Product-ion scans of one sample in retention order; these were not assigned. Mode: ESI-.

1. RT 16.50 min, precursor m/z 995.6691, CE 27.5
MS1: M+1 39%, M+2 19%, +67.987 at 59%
847.6373=13, 552.6444=10, 499.2178=12, 466.5473=10, 466.1781=10, 275.3018=12
112.9871=100, 91.9759=41

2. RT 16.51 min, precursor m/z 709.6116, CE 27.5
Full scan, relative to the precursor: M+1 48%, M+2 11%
412.3656=6, 306.3742=6, 266.1056=5, 184.2264=5, 122.0698=6, 91.9746=20
61.9883=100, 55.9957=5

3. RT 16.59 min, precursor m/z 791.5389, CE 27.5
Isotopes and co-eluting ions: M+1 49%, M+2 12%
747.9209=26, 297.1042=27, 281.0811=27, 266.1793=22, 159.9334=25, 150.9884=25
131.0318=23, 117.9954=21, 103.9215=24, 91.9745=100, 76.0548=23, 63.8996=22

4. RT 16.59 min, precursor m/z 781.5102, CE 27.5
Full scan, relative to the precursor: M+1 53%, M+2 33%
766.3073=29, 624.1167=30, 103.9219=31, 91.9769=100, 84.0635=24, 66.0567=23

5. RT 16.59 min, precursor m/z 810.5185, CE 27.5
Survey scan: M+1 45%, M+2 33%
747.0024=41, 399.1254=33, 191.9441=34, 167.1329=32, 118.9054=34, 91.9770=100

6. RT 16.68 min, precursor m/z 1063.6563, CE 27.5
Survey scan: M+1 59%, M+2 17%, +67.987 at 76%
799.6752=4, 786.9995=2, 361.3027=2, 180.9737=8, 112.9872=100, 100.0957=2
99.8503=2, 91.9732=6

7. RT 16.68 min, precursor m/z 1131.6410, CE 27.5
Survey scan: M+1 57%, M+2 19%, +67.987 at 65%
1081.1089=3, 588.8961=3, 364.3373=3, 248.9606=18, 246.1124=2, 241.0791=2
180.9738=16, 112.9871=100, 91.9775=11, 83.0925=2

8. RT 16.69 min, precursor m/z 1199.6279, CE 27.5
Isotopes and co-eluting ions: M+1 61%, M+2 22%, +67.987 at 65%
736.5074=4, 693.2956=4, 307.8167=4, 248.9606=23, 180.9749=14, 112.9872=100
91.9773=18

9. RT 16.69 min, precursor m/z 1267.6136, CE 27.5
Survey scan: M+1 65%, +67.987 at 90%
991.8908=6, 870.6978=6, 660.0646=7, 529.7107=6, 248.9613=33, 199.0818=6
180.9744=33, 112.9871=100, 91.9741=37

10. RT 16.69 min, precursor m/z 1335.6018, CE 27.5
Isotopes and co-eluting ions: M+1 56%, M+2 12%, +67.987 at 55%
1306.0381=14, 316.9464=14, 248.9601=58, 224.9779=9, 196.1062=9, 180.9737=26
112.9867=100

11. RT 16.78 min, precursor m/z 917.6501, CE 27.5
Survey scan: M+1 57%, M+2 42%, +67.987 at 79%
799.6721=31, 701.5179=12, 332.1948=11, 151.1682=11, 102.9581=100, 91.9733=49

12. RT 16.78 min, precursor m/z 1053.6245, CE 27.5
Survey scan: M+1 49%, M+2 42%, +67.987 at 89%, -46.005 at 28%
294.7848=15, 108.0769=15, 102.9578=100, 91.9734=68

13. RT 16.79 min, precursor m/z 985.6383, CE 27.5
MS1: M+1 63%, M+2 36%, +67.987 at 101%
799.6708=16, 701.1827=15, 623.5483=15, 102.9581=100, 91.9780=50, 91.9717=28
82.0717=12

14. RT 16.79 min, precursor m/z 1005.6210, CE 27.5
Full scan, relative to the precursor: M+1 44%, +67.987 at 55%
577.5834=30, 446.3967=30, 430.8597=32, 410.2693=30, 352.7781=34, 245.7845=29
205.2063=27, 146.9398=28, 126.9108=24, 91.9784=100, 91.9721=56

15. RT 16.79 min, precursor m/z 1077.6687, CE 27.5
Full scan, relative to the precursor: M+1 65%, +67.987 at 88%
1021.2413=18, 874.0690=20, 746.0840=21, 518.4683=17, 496.2322=18, 249.2898=19
135.0183=16, 127.0027=57, 125.0067=17, 112.9873=99, 96.0266=20, 91.9759=100

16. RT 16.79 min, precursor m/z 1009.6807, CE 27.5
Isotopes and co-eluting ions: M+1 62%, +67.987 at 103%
695.7583=21, 516.2079=24, 469.8649=28, 436.2331=25, 193.9132=19, 127.0027=64
112.9871=77, 109.1329=21, 91.9745=100

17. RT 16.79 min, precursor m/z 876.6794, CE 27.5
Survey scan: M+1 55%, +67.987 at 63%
847.6760=14, 662.1426=14, 288.8333=13, 193.1368=13, 91.9791=27, 91.9730=39
61.9883=100

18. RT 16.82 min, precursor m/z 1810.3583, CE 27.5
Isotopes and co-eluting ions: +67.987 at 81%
1430.3728=26, 800.6777=46, 799.6664=100, 784.6852=25, 683.3269=24, 408.1898=21
257.4251=21, 247.6234=19, 230.2565=16, 227.9942=15, 180.9747=25, 160.8864=15
152.3152=12, 151.7405=12

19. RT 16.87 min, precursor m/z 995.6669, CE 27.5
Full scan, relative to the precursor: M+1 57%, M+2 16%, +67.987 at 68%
809.0439=2, 799.6708=17, 507.9707=2, 397.9755=2, 269.8190=2, 182.9753=2
180.9740=4, 170.0221=2, 168.0438=1, 112.9871=100, 91.9740=14, 87.0305=2

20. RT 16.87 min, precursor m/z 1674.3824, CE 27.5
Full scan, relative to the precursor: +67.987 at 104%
1425.6136=21, 1237.0005=19, 945.0682=18, 800.6711=63, 799.6676=100, 663.4348=17
577.5457=16, 524.9489=16, 269.9836=13, 248.9604=13, 213.3250=11, 202.5641=11
180.3142=11, 168.0432=14

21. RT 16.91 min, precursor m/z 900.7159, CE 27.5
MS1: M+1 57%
755.3384=4, 715.2689=4, 667.3915=4, 648.6172=4, 456.4582=4, 235.2868=4
149.8856=3, 91.9766=16, 89.0252=100, 85.0180=3

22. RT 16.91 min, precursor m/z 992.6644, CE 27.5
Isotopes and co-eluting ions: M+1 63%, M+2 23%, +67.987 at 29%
504.7321=11, 268.2980=11, 151.8371=11, 139.9544=11, 134.9232=10, 112.9872=100
91.9774=47

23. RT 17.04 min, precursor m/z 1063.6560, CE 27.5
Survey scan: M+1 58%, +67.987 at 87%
244.7425=6, 180.9746=8, 150.9203=6, 128.8497=7, 112.9873=100, 110.9684=8
91.9782=23, 76.9918=6

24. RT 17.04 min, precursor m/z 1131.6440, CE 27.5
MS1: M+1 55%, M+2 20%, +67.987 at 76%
1025.6798=9, 1001.1701=9, 593.1681=9, 368.3520=9, 248.9614=20, 234.8171=7
180.9737=29, 179.1642=8, 112.9869=100, 91.9763=32

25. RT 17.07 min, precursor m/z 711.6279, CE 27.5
253.8879=30, 168.8941=27, 142.0367=29, 91.9757=86, 71.9139=26, 61.9883=100
58.9731=31

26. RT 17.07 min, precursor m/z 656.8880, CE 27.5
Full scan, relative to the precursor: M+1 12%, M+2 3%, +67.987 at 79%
616.3621=45, 570.5115=47, 564.1881=49, 518.4678=50, 458.8748=44, 457.8603=41
126.1681=38, 112.9876=53, 91.9780=100, 91.9722=92, 77.0291=36

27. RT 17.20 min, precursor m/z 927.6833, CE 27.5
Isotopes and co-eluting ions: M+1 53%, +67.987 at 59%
878.2294=10, 797.8128=10, 576.5673=11, 140.1396=8, 112.9871=100, 91.9779=25

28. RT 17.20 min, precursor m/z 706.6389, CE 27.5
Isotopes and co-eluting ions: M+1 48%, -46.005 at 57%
674.5357=45, 211.1569=40, 196.9495=42, 91.9792=72, 91.9733=100, 66.0287=33
59.9160=33

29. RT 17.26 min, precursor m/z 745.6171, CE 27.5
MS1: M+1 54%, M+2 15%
745.6150=100, 91.9762=1, 82.8501=5

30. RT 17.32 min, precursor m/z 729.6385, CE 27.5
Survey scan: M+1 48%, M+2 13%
514.6730=6, 217.3400=5, 156.5442=5, 115.7980=6, 99.8074=5, 91.9753=26
86.5371=5, 75.5963=4, 71.7684=4, 70.7195=4, 63.1892=5, 61.9882=100

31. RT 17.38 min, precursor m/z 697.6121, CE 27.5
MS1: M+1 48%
666.3483=10, 360.0005=9, 91.9759=32, 61.9883=100, 54.9891=7

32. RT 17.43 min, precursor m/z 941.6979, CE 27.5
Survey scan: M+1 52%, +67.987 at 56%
835.0157=11, 424.6703=13, 335.8419=12, 282.0262=12, 112.9873=100, 91.9775=43
74.9024=9

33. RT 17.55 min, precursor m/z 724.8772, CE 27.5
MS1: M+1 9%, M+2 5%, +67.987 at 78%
526.8243=34, 309.0446=29, 255.7422=31, 192.7733=25, 116.8474=31, 112.9871=54
91.9762=100

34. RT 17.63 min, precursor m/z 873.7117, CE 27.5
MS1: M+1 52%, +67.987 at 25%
813.6879=100, 512.8375=6, 453.6679=6, 445.3796=6, 443.9387=7, 239.8164=6
200.9261=6, 168.0444=44, 91.9747=18, 87.9561=5, 78.9594=12

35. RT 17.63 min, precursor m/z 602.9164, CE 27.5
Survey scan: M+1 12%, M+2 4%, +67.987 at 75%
383.8518=30, 317.1361=30, 112.9872=94, 91.9782=100, 91.9721=56, 64.9541=26

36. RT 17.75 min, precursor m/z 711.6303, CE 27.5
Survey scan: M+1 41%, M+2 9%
625.5441=35, 622.5922=31, 260.2792=31, 102.0218=28, 91.9735=94, 91.0683=26
61.9883=100

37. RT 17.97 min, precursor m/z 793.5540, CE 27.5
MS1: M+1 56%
307.7752=42, 276.8485=40, 227.2277=43, 103.9214=100, 91.9782=93, 91.9722=82
81.9098=38, 75.9587=35, 56.9122=30

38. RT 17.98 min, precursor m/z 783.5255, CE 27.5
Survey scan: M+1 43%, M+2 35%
616.9998=24, 533.9420=24, 278.8192=30, 175.9228=29, 103.9217=43, 91.9751=100

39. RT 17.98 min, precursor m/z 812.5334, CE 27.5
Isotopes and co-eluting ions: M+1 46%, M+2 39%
428.8475=32, 118.9056=45, 91.9791=63, 91.9729=100

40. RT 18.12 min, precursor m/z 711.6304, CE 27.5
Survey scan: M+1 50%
445.0544=20, 414.6625=18, 335.3125=20, 95.0218=19, 91.9768=67, 83.8852=16
73.9214=16, 61.9883=100

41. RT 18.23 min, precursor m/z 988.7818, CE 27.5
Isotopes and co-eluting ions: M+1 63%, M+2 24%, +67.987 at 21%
988.7705=12, 835.9272=6, 674.5135=7, 656.4996=9, 331.2650=100, 272.9298=7
103.0270=5, 93.0690=6, 91.9778=16, 82.8930=5, 70.8778=6

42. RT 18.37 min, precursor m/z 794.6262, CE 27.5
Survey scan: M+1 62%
794.6230=12, 779.6000=100, 764.5745=15, 432.9532=5, 399.3272=6, 219.0670=24
168.8885=6, 91.9776=17, 91.9715=8, 60.9120=4

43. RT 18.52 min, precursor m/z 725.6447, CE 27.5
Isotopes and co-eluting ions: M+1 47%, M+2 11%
510.4567=31, 331.8920=30, 262.1437=26, 91.9747=100, 66.0699=22, 61.9882=87

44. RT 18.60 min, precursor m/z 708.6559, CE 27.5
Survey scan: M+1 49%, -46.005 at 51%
662.6518=34, 526.4637=27, 434.4249=39, 406.4083=31, 317.7482=28, 233.9249=25
91.9748=100, 90.0650=21, 84.9275=21, 77.0278=20

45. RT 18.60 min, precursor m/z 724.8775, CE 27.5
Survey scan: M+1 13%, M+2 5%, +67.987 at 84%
552.3588=28, 248.9626=52, 180.9750=26, 112.9876=63, 91.9745=100

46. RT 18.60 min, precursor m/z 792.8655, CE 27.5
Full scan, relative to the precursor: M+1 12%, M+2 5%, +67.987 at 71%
715.4169=25, 635.4732=26, 543.6807=31, 268.0547=25, 248.9604=55, 240.2158=24
180.9739=32, 112.9874=73, 91.9745=100

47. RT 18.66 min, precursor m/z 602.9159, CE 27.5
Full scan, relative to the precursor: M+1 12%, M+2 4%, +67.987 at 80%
361.7743=44, 112.9872=100, 93.4139=36, 86.3771=38, 54.9254=31

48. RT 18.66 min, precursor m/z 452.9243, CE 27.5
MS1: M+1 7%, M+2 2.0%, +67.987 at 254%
180.9736=9, 112.9872=100, 91.9743=24, 78.8720=8, 67.0408=8, 54.9623=6

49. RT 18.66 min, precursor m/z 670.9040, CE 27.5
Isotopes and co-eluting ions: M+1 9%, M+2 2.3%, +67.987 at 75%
581.0878=50, 371.0081=41, 317.8819=45, 292.2661=39, 112.9867=50, 91.9783=67
91.9725=100, 82.9931=41

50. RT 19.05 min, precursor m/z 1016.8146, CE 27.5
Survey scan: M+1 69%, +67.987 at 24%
1016.8091=21, 891.2603=11, 816.9648=11, 786.2545=12, 780.0457=12, 638.9170=10
526.5698=12, 363.0126=10, 331.2646=100, 308.6955=11, 91.9753=55

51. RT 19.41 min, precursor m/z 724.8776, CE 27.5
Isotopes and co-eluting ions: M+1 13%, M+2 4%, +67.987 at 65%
647.9457=27, 551.0600=28, 321.7645=26, 248.9601=44, 99.9475=22, 91.9757=100
67.0875=23

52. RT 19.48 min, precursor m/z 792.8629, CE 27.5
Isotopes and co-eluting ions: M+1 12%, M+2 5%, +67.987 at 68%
455.7435=34, 384.2885=33, 248.9602=100, 180.9745=37, 112.9871=80, 91.9735=91

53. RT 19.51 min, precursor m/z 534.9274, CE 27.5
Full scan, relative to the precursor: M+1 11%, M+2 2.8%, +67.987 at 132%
495.9701=37, 386.8322=39, 112.9869=100, 104.0611=32, 91.9781=64, 91.9728=60
66.0768=32

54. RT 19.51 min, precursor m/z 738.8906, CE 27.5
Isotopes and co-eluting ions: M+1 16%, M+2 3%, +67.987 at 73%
579.0858=34, 564.5764=33, 421.0034=35, 193.9065=30, 180.9745=26, 112.9874=45
91.9775=100, 65.9918=28

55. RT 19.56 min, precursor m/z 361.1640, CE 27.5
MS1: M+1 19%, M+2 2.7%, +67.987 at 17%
293.1750=30, 249.9811=4, 245.8348=4, 243.2133=4, 236.1062=100, 221.1556=56
220.1472=8, 91.9774=10, 73.0044=4, 71.0141=9, 65.9824=4, 61.0738=4

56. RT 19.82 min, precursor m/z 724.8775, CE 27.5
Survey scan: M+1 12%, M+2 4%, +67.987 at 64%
321.8723=29, 121.0611=25, 112.9872=37, 91.9740=100, 90.0397=27, 51.0725=19

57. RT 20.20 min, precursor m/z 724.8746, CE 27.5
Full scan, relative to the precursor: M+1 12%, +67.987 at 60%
399.8369=53, 248.9604=89, 202.0411=45, 188.8791=46, 112.9876=64, 91.9754=100
59.9417=37, 57.9319=40

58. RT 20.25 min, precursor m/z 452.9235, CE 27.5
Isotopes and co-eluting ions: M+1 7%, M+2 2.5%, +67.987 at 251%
224.3869=10, 180.9736=17, 141.3672=10, 112.9872=100, 91.9753=23, 83.1506=9
73.8643=8, 61.6738=9, 60.1924=9

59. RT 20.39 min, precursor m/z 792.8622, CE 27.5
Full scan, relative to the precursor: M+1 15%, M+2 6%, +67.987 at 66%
558.2502=38, 534.7402=31, 463.3683=32, 455.5087=31, 281.7755=30, 248.9604=66
241.1639=35, 112.9870=72, 91.9777=100, 91.9720=58, 85.1166=32

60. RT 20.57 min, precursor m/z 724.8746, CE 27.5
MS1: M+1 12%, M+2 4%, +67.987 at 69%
384.2152=31, 248.9612=49, 169.1529=32, 112.9877=100, 91.9784=96, 91.9722=59

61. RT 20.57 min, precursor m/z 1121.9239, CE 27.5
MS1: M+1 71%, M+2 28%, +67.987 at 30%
1061.8977=52, 976.7310=8, 779.6423=100, 776.4468=8, 283.2625=13, 281.2483=72
249.1506=6, 185.1119=6, 168.0445=33, 91.9773=31, 78.9595=13

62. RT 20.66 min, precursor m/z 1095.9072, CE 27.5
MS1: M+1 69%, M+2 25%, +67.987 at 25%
1035.8854=81, 904.6319=20, 820.9172=15, 779.6451=100, 753.6303=59, 751.6151=18
296.3182=16, 281.2480=32, 255.2336=61, 168.0439=43, 91.9736=62, 78.9595=32

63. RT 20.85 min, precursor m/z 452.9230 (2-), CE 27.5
487.7998=23, 380.8778=21, 373.2082=21, 325.8831=19, 180.9743=30, 112.9872=100
103.6830=18, 103.3767=19, 95.7508=19, 91.9738=31, 91.4044=18, 66.1459=17

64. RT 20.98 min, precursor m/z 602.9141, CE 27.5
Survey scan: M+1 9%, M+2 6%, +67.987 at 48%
357.2719=50, 313.3232=45, 165.1900=43, 134.1140=62, 91.9727=100

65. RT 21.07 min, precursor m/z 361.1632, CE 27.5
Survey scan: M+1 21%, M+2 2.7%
293.1770=37, 236.1063=100, 221.1558=64, 220.1482=11, 217.9944=8, 132.8757=7
91.9780=21, 91.9719=20, 71.0139=9, 68.0622=7

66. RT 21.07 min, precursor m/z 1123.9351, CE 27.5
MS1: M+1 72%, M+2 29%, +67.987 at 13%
1063.9170=59, 781.6611=24, 779.6409=100, 693.7072=15, 555.7224=16, 532.4050=15
496.5806=16, 462.7048=17, 283.2643=51, 281.2492=23, 183.0794=15, 168.0440=46
91.9743=86, 78.9593=31

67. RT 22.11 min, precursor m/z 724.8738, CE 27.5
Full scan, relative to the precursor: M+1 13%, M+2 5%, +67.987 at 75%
690.8388=30, 641.5298=29, 248.9606=41, 186.0697=24, 112.9870=39, 91.9762=100

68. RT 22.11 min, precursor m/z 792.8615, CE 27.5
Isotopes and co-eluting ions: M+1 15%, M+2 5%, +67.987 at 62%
664.6261=31, 621.1607=33, 611.1996=34, 316.9475=42, 248.9611=53, 245.7653=30
112.9873=100, 112.0603=31, 97.1358=28, 91.9784=47, 91.9726=59, 70.0033=31
66.9491=25

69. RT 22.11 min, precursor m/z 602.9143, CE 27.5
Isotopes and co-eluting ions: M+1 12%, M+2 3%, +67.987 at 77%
477.0264=36, 411.4216=36, 211.9134=32, 158.9859=29, 135.0658=32, 112.9874=58
91.9770=100, 91.9716=46, 81.1009=34, 73.8987=29, 68.0266=26

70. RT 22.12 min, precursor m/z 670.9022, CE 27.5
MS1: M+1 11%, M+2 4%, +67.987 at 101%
573.2710=37, 328.3633=31, 305.3726=30, 112.9875=50, 91.9778=100, 74.8957=27
71.9309=31, 71.0781=29, 51.9431=23

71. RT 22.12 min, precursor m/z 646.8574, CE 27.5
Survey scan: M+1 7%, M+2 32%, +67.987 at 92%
606.9952=55, 486.5023=54, 387.9429=54, 260.8772=50, 156.1208=51, 120.0819=45
111.0875=58, 91.9739=100

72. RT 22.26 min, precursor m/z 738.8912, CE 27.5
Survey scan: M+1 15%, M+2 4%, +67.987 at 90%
464.2096=31, 248.9613=47, 112.9872=37, 91.9742=100, 54.8975=19

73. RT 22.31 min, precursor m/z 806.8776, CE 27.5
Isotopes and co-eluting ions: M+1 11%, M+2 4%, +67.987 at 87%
355.9365=22, 262.9753=23, 248.9603=45, 112.9871=22, 91.9764=100, 91.9703=33
61.9430=17

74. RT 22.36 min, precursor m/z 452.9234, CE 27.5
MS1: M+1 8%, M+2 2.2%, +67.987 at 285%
129.1573=10, 112.9872=100, 107.1340=10, 91.9781=16, 91.9734=17, 56.9418=11

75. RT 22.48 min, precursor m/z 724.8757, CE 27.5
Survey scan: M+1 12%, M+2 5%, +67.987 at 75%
661.7444=36, 248.9604=35, 136.0040=22, 112.9871=43, 91.9763=100, 88.0947=30
79.9625=22, 72.0337=22

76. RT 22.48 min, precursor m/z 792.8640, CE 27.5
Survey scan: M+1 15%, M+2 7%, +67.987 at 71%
333.9549=28, 316.9477=32, 248.9589=45, 112.9873=46, 91.9755=100, 86.8739=25

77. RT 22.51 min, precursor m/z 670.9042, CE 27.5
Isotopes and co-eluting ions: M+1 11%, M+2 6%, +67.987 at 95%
553.2959=58, 315.3159=66, 133.8531=55, 112.9873=85, 91.9776=100, 90.1163=53
51.9863=44

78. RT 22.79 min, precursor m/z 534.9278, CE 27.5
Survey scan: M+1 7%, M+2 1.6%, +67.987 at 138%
442.4720=48, 309.9937=46, 155.0929=38, 125.1361=40, 112.9871=48, 95.9288=40
91.9787=60, 91.9733=100, 50.9099=32

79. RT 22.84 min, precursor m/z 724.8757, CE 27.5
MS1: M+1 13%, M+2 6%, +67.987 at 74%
243.0156=23, 204.0262=24, 192.8699=23, 188.0955=23, 112.9873=33, 91.9751=100

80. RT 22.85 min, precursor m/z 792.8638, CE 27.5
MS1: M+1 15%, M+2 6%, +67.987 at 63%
509.7090=35, 387.8032=31, 327.9288=35, 248.9611=56, 153.0847=31, 112.9874=46
112.9533=31, 91.9734=100

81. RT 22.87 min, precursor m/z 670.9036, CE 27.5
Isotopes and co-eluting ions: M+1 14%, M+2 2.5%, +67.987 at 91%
490.2899=60, 374.2013=54, 334.0104=52, 121.1591=55, 112.9875=73, 91.9785=100
91.9729=85, 82.9398=51

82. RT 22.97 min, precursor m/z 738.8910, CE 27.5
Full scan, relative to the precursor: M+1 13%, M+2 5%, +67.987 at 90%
304.0953=31, 168.0439=33, 147.8683=34, 91.9789=38, 91.9736=100, 58.0035=23

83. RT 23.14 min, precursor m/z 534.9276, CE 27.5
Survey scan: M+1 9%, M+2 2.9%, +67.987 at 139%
504.8913=53, 445.0165=43, 437.8779=55, 280.1006=43, 188.1145=45, 185.1008=44
162.8967=50, 148.0684=41, 112.9872=82, 91.9765=100, 87.9051=39, 66.9261=40
50.0254=32

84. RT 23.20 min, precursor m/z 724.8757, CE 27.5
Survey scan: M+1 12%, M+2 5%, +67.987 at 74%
537.9684=27, 348.3279=27, 270.1896=25, 248.9623=28, 112.9872=67, 91.9752=100

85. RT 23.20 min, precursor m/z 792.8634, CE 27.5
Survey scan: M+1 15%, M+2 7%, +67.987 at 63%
561.9503=27, 385.7839=29, 282.1090=24, 248.9606=58, 241.8761=23, 156.1730=26
112.9873=49, 91.9753=100, 91.0852=24, 86.0234=22

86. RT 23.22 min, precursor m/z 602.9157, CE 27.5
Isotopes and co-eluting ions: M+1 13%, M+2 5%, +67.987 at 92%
532.2611=76, 397.9123=59, 335.3695=56, 237.0996=50, 118.0802=51, 112.9872=73
91.9729=100, 59.9257=50

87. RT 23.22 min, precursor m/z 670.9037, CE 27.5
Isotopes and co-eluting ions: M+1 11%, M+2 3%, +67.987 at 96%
647.2596=49, 453.3141=50, 360.0736=49, 360.0264=48, 221.8983=50, 135.9962=47
112.9873=70, 91.9781=100, 91.9722=90

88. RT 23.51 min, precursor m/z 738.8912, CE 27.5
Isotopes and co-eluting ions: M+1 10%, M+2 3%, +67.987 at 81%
340.4098=61, 222.9899=58, 180.9744=55, 112.9869=99, 91.9780=98, 91.9732=100
73.9314=54

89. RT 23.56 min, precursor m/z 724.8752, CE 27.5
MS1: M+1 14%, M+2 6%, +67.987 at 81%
649.9398=27, 643.7924=35, 404.2476=34, 274.2042=35, 266.1408=39, 248.9614=44
158.9058=30, 135.9482=38, 122.1259=29, 112.9869=64, 91.9735=100

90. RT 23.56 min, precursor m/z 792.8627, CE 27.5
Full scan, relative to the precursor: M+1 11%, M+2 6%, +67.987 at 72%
651.7982=32, 359.1190=35, 248.9607=62, 213.1719=30, 192.2113=27, 180.9751=32
112.9873=79, 91.9738=100

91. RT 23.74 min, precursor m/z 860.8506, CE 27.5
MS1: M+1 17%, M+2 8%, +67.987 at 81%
627.3014=32, 509.1693=33, 248.9599=100, 134.1003=26, 112.9871=99, 91.9787=61
91.9727=84

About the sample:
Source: Mus musculus
Instrument: Thermo Q Exactive Orbitrap
Study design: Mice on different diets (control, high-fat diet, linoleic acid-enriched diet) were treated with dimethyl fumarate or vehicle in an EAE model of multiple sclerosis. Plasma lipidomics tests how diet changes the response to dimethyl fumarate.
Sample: medium: linoleic acid-enriched diet; treatment: dimethyl fumarate; material: blood plasma; sample source: Plasma; diet: LA
Project: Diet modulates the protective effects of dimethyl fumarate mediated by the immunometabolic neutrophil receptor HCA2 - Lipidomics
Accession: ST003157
